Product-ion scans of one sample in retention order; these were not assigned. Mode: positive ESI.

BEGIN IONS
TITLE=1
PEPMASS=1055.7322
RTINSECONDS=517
1042.721 100
1055.732 58
1046.753 35
1047.759 27
1009.664 14
997.751 13
983.646 10
885.676 8
859.652 7
1041.714 6
1043.727 6
END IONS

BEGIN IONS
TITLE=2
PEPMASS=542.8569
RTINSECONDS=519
367.193 100
542.854 56
535.383 31
END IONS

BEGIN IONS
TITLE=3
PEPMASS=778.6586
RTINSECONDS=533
778.656 100
743.621 74
473.331 21
221.046 16
663.619 10
637.535 8
725.620 6
761.614 6
387.285 5
637.568 5
760.674 4
491.337 4
461.298 4
761.650 4
209.010 3
193.017 3
731.555 3
184.074 3
425.326 3
760.643 2
551.529 2
731.595 2
END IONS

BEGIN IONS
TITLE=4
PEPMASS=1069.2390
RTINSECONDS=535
885.671 100
1009.661 89
1010.666 37
886.671 31
1069.237 24
863.687 7
END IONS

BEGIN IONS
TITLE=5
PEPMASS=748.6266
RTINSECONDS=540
748.616 100
184.073 14
385.273 5
364.265 3
607.560 3
650.532 1
607.510 1
633.576 1
666.579 1
650.516 1
341.087 1
629.550 1
731.656 1
END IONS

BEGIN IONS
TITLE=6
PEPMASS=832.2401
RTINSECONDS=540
832.239 100
355.069 25
281.050 8
429.087 5
503.107 4
221.084 4
341.017 3
415.038 2
184.074 2
773.514 2
815.224 1
267.001 1
207.032 1
577.118 1
295.101 1
147.067 1
END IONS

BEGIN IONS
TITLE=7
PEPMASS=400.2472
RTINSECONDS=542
88.114 100
271.152 18
383.279 16
321.209 5
121.067 4
165.094 3
365.340 3
END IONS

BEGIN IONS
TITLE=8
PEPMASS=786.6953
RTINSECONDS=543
184.074 100
786.699 83
88.113 10
727.515 9
784.095 4
END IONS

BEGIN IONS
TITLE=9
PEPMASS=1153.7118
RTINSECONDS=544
1153.727 100
1068.736 23
1071.757 20
1022.752 4
1009.669 3
885.672 2
1052.793 2
1070.753 2
1012.672 2
888.694 2
1051.786 2
502.302 1
1052.750 1
END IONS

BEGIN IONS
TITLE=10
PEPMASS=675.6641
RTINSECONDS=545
640.628 100
360.352 20
675.665 11
END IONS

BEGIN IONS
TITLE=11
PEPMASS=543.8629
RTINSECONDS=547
367.194 100
543.862 46
537.398 26
END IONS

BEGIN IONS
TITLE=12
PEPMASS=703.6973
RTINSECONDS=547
703.693 100
184.073 26
640.611 1
640.636 1
125.000 1
86.098 1
END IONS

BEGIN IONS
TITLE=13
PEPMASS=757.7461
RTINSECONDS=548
757.741 100
100.112 20
698.485 6
574.487 6
697.584 3
552.511 3
337.245 3
184.075 1
146.982 1
338.250 1
83.087 1
484.372 1
698.439 1
697.471 1
697.610 1
83.095 1
END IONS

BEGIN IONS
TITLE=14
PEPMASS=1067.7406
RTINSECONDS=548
1067.745 100
1048.768 12
720.534 5
550.334 5
818.520 2
865.715 2
642.648 1
392.286 1
738.535 1
916.489 1
819.047 1
550.261 1
903.628 1
641.638 1
393.285 1
391.289 1
642.620 1
391.271 1
551.343 1
1064.791 1
982.721 1
391.311 1
END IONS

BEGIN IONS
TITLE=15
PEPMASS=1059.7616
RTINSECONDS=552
1048.772 100
1059.748 53
972.742 16
1049.774 12
887.685 11
1001.767 9
1047.765 7
1011.680 7
184.074 6
1046.759 3
1050.780 3
END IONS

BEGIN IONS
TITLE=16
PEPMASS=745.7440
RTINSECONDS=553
745.737 100
88.113 45
184.073 3
88.077 3
END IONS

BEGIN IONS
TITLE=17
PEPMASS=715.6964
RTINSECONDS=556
715.698 100
600.511 14
59.062 4
441.312 2
698.477 2
697.597 1
696.565 1
165.094 1
642.623 1
325.338 1
324.331 1
576.573 1
313.280 1
445.210 1
442.322 1
325.137 1
END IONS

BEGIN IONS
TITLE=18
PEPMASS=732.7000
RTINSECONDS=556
732.698 100
184.073 50
88.113 13
547.328 4
367.330 2
185.075 2
591.580 2
END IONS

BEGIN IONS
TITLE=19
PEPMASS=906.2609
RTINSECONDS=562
906.257 100
429.088 15
355.070 10
341.018 5
281.051 3
221.084 3
503.107 1
889.228 1
295.102 1
207.032 1
415.037 1
267.000 1
400.985 1
651.145 1
147.065 1
END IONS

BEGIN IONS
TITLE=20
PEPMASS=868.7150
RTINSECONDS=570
868.703 100
810.598 14
783.574 6
783.596 5
809.586 4
74.098 3
808.475 3
551.497 2
683.589 2
184.073 2
783.539 2
549.490 2
781.597 2
439.342 2
683.613 2
724.477 1
808.552 1
803.507 1
521.454 1
808.516 1
786.537 1
851.552 1
END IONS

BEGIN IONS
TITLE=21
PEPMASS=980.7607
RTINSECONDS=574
963.725 100
980.756 33
655.489 13
291.230 9
END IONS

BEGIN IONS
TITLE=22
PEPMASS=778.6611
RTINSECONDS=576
743.620 100
778.656 86
473.329 27
221.048 18
761.630 13
725.610 10
461.292 7
237.042 5
491.340 5
637.550 5
713.575 4
193.017 4
489.326 3
760.644 3
731.575 3
END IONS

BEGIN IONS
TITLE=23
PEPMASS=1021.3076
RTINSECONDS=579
1021.293 100
184.073 11
59.063 3
END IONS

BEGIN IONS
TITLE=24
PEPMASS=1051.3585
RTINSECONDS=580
184.073 100
185.076 12
1051.361 7
END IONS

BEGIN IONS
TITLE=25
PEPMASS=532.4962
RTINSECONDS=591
515.413 100
532.493 85
329.213 35
143.017 25
515.353 8
123.116 4
403.233 3
115.022 3
161.028 3
END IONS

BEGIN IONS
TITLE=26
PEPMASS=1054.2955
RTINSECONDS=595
1054.295 100
355.069 11
503.105 7
281.048 5
429.087 4
184.072 3
577.120 3
221.084 3
341.016 2
415.035 2
429.102 1
295.097 1
207.034 1
147.063 1
1037.286 1
974.768 1
1037.255 1
1035.889 1
996.722 1
END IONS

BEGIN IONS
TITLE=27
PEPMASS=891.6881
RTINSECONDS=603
891.682 100
760.584 6
831.503 4
790.619 3
88.113 3
833.589 2
184.075 2
651.529 2
789.617 1
790.550 1
756.546 1
874.865 1
804.552 1
809.601 1
788.440 1
809.566 1
874.532 1
873.847 1
804.678 1
757.540 1
788.459 1
856.787 1
END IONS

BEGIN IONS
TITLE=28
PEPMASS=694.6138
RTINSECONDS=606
579.534 100
694.617 16
677.590 3
END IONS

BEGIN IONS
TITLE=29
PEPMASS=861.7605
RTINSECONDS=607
861.762 100
760.589 8
59.064 4
760.563 3
601.519 3
575.513 2
602.512 1
573.481 1
184.073 1
581.496 1
184.084 1
562.508 1
801.467 1
801.565 1
605.282 1
549.492 1
846.783 1
774.617 1
689.510 1
676.617 1
676.638 1
590.499 1
END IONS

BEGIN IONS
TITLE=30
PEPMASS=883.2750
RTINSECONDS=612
883.276 100
579.823 22
578.813 22
580.826 13
610.870 12
611.877 9
581.841 7
612.892 6
613.888 3
612.869 3
698.501 2
609.869 1
577.829 1
577.809 1
782.568 1
END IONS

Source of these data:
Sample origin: Mus musculus
Enos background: +/+
Health: diabetic
Material: retina
Genotype: db/db
Study: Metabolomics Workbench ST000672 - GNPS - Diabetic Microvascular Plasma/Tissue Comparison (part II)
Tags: Metabolomics Workbench, ST000672, MS analysis
Repository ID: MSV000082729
